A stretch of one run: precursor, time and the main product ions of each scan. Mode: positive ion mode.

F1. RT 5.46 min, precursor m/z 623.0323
|Peak m/z|relative abundance (%)|
|-----|-----|
|289.9433|6|
|331.9535|13|
|351.9595|9|
|393.9703|22|
|413.9775|14|
|415.9725|14|
|455.9863|21|
|457.9843|5|
|475.9944|23|
|477.9899|39|
|540.0063|100|
|541.0094|12|
|558.0159|29|
|623.0317|87|

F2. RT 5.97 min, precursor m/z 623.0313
|Peak m/z|relative abundance (%)|
|-----|-----|
|289.9413|6|
|331.9540|13|
|351.9600|9|
|353.9554|7|
|393.9705|25|
|413.9766|14|
|415.9713|16|
|455.9892|19|
|475.9931|23|
|477.9893|40|
|540.0062|100|
|541.0100|12|
|558.0172|32|
|623.0309|89|

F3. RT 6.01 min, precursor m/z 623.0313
|Peak m/z|relative abundance (%)|
|-----|-----|
|289.9433|7|
|331.9532|14|
|351.9595|11|
|393.9696|24|
|413.9768|17|
|415.9714|15|
|455.9875|20|
|457.9842|7|
|475.9937|23|
|477.9900|37|
|540.0065|100|
|541.0068|11|
|558.0150|35|
|623.0314|98|

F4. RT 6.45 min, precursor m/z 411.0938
|Peak m/z|relative abundance (%)|
|-----|-----|
|150.0262|1|
|169.0504|2|
|209.0291|1|
|211.0094|2|
|223.0601|2|
|225.0443|5|
|226.0444|5|
|227.0406|9|
|228.0410|2|
|300.0700|2|
|301.0610|4|
|302.0622|2|
|303.0569|3|
|411.0942|100|

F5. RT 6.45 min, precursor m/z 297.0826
|Peak m/z|relative abundance (%)|
|-----|-----|
|225.0422|31|
|226.0441|5|
|247.0118|3|
|248.9879|5|
|265.0209|17|
|266.0208|4|
|266.9990|57|
|267.9987|17|
|268.9980|8|
|281.0516|23|
|282.0535|7|
|283.0309|100|
|284.0310|30|
|285.0285|15|

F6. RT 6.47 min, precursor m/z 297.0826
|Peak m/z|relative abundance (%)|
|-----|-----|
|145.1033|5|
|207.0278|4|
|225.0417|36|
|227.0236|11|
|248.9943|4|
|249.9848|5|
|265.0218|23|
|266.9983|63|
|267.9983|21|
|268.9979|10|
|281.0470|19|
|283.0306|100|
|284.0258|30|
|285.0277|9|

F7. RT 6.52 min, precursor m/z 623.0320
|Peak m/z|relative abundance (%)|
|-----|-----|
|289.9444|7|
|331.9539|13|
|351.9596|10|
|393.9707|25|
|413.9765|15|
|415.9723|14|
|455.9883|21|
|457.9823|8|
|475.9946|22|
|477.9897|40|
|540.0055|100|
|541.0080|12|
|558.0168|36|
|623.0326|87|

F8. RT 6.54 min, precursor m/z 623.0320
|Peak m/z|relative abundance (%)|
|-----|-----|
|289.9433|9|
|331.9544|12|
|351.9597|9|
|393.9703|27|
|413.9780|18|
|415.9716|17|
|455.9881|20|
|475.9943|25|
|477.9894|42|
|540.0063|100|
|541.0096|12|
|558.0165|36|
|559.0205|6|
|623.0305|91|

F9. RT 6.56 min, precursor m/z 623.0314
|Peak m/z|relative abundance (%)|
|-----|-----|
|289.9411|9|
|331.9532|12|
|351.9586|10|
|393.9695|25|
|413.9749|16|
|415.9709|16|
|455.9849|20|
|457.9834|9|
|475.9926|25|
|477.9880|40|
|540.0043|100|
|541.0072|13|
|558.0162|31|
|623.0295|91|

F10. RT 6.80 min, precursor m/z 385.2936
|Peak m/z|relative abundance (%)|
|-----|-----|
|175.0227|7|
|255.1221|5|
|285.0640|5|
|324.3238|13|
|325.1725|6|
|385.2916|100|

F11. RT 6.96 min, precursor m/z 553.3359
|Peak m/z|relative abundance (%)|
|-----|-----|
|127.1488|5|
|190.9427|5|
|273.1728|4|
|277.1898|5|
|295.1627|7|
|304.2642|6|
|319.2193|5|
|344.1747|5|
|441.2153|8|
|442.2205|5|
|511.0913|6|
|550.6390|13|
|551.6321|7|
|553.3344|100|

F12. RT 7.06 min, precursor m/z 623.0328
|Peak m/z|relative abundance (%)|
|-----|-----|
|289.9443|6|
|331.9542|13|
|351.9618|12|
|393.9710|22|
|413.9771|17|
|415.9730|15|
|455.9865|22|
|457.9825|7|
|475.9947|28|
|477.9895|39|
|540.0074|100|
|541.0120|12|
|558.0181|32|
|623.0320|89|

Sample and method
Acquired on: maXis
Method: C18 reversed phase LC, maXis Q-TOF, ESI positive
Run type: blank
Dataset: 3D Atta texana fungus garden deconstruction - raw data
